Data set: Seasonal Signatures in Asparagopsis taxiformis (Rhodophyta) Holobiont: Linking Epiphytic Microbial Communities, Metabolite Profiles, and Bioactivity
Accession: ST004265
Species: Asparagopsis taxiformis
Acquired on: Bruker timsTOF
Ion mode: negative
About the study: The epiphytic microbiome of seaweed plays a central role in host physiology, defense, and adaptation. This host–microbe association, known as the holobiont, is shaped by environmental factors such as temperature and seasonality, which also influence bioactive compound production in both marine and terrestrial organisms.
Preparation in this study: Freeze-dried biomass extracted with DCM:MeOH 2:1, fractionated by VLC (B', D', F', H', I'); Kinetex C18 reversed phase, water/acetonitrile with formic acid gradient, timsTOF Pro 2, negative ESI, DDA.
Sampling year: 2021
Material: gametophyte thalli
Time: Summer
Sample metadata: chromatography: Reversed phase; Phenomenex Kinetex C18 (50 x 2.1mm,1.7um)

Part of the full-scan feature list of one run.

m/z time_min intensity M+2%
824.7247 12.17 5.4e3 -
384.8769 12.17 3.3e3 -
640.7816 12.17 3.2e3 -
665.7803 12.17 3.1e3 -
376.9068 12.17 2.9e3 -
559.8156 12.17 2.7e3 -
312.9146 12.19 1.1e4 -
416.8420 12.19 4.4e3 -
350.8705 12.19 3.8e3 -
334.8967 12.21 2.9e4 -
228.9320 12.21 2.1e4 -
206.9502 12.21 1.3e4 -
100.9858 12.21 1.2e4 -
347.8870 12.21 9.7e3 -
375.8699 12.21 3.1e3 -
416.8994 12.21 3.1e3 -
188.9395 12.23 3.1e4 -
144.9756 12.23 1.5e4 -
546.8253 12.23 4.4e3 -
244.8751 12.23 3.6e3 -
456.8348 12.23 3.4e3 -
141.0170 12.24 4.4e3 -
162.9601 12.24 3.8e3 -
272.8837 12.26 4.3e3 -
140.9782 12.26 3.6e3 -
458.8271 12.33 2.9e3 -
476.8369 12.36 3.1e3 -
564.7916 12.36 2.8e3 -
436.8436 12.38 4.2e3 -
330.8802 12.40 2.9e3 -
370.8729 12.43 4.2e3 -
224.9161 12.48 4.7e3 -
264.9087 12.54 5.4e3 -
260.8926 12.86 3.2e3 -
256.9026 12.88 3.5e3 -
174.9470 12.96 2.9e3 -
176.9360 12.98 9.1e3 -
196.8955 12.98 2.8e3 -
144.9756 13.63 5.0e3 -
100.9858 13.67 6.5e3 -
144.9648 13.69 4.2e3 -
299.0447 13.69 3.1e3 -
239.0780 13.71 3.3e4 7
206.9501 13.71 9.1e3 -
261.0599 13.71 7.1e3 -
221.0672 13.71 5.5e3 -
301.0524 13.71 4.5e3 -
140.9783 13.71 3.8e3 -
293.1762 13.75 6.1e4 -
236.1057 13.75 1.7e4 -
221.1547 13.75 9.7e3 -
220.1471 13.75 7.4e3 -
315.1581 13.75 4.6e3 -
182.9889 13.78 3.4e3 -
228.9321 13.79 1.3e4 -
312.9144 13.79 5.5e3 -
440.8606 13.79 3.6e3 -
188.9395 13.81 2.6e4 -
294.9041 13.81 1.0e4 -
122.9676 13.81 9.2e3 -
400.8683 13.81 8.5e3 -
244.8749 13.85 4.0e3 -
244.9059 13.85 3.3e3 -
310.8780 13.85 3.1e3 -
350.8705 13.85 3.0e3 -
334.8966 13.86 1.2e4 -
204.9135 13.88 4.7e3 -
277.1844 13.91 7.1e3 -
162.9602 13.91 2.7e3 -
235.1215 13.95 1.2e4 -
221.1545 13.95 7.3e3 -
292.1924 13.95 4.9e3 -
265.1480 13.95 3.1e3 -
291.2000 13.99 5.5e3 -
206.1545 13.99 3.0e3 -
311.1685 14.01 4.5e3 -
305.2158 14.04 3.9e3 -
325.1842 14.07 3.8e3 -
339.2006 14.16 3.1e3 -
473.2833 14.21 5.4e3 -
429.2472 14.23 3.0e3 -
365.1639 14.30 9.1e3 15
199.1702 14.31 4.9e3 -
718.3148 14.38 3.3e3 -
299.2598 14.40 3.5e3 -
305.1977 14.42 1.9e4 -
329.2884 14.42 1.9e4 -
408.2675 14.42 7.9e3 -
409.2650 14.42 3.0e3 -
533.3517 14.42 2.8e3 -
467.2866 14.43 4.7e3 -
225.1862 14.43 3.6e3 -
453.2705 14.43 3.2e3 -
519.3902 14.43 2.9e3 -
510.3638 14.43 2.8e3 -
443.2421 14.45 1.1e4 -
599.5285 14.45 2.9e3 -
407.2654 14.47 2.6e4 -
389.3092 14.47 9.9e3 -
330.2910 14.47 4.9e3 -
